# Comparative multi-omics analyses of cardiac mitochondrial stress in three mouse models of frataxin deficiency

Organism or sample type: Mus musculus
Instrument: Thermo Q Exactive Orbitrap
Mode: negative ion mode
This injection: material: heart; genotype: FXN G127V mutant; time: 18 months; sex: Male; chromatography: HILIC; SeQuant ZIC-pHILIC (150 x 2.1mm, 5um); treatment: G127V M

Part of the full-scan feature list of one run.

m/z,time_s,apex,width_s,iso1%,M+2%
112.048,639,6.0e4,21,-,-
152.046,639,5.9e4,33,-,-
165.067,639,3.8e4,11,-,-
190.026,639,3.1e4,13,-,-
98.036,640,5.2e4,19,-,-
163.015,640,4.4e4,36,-,-
433.113,640,3.0e4,6,-,-
181.062,640,2.9e4,15,-,-
145.041,640,2.5e4,10,-,-
120.035,640,2.2e4,10,-,-
130.042,641,6.5e4,114,-,-
128.030,641,5.9e4,21,-,-
116.929,641,4.3e4,12,-,-
129.970,641,2.2e4,5,-,-
94.980,641,2.1e4,13,-,-
521.033,642,1.0e5,8,-,-
646.047,642,6.3e4,5,-,-
112.056,642,5.4e4,18,-,-
896.075,642,3.8e4,5,-,-
162.031,642,3.6e4,98,-,-
572.079,642,3.3e4,10,-,-
396.006,642,3.2e4,6,-,-
110.044,642,2.0e4,13,-,-
190.051,642,2.0e4,11,-,-
111.045,642,1.9e4,8,-,-
139.051,643,4.1e4,417,-,-
128.046,643,3.8e4,15,-,-
139.999,643,2.9e4,24,-,-
396.018,643,2.7e4,5,-,-
256.236,643,2.6e4,23,-,-
145.087,643,2.3e4,18,-,-
432.129,645,8.4e4,11,-,-
273.000,645,5.8e4,9,-,-
418.000,645,3.6e4,5,-,-
218.006,645,3.1e4,13,-,-
203.020,645,2.9e4,6,-,-
182.009,645,2.8e4,5,-,-
159.102,645,2.5e4,9,-,-
164.994,645,2.4e4,10,-,-
253.093,645,2.2e4,112,-,-
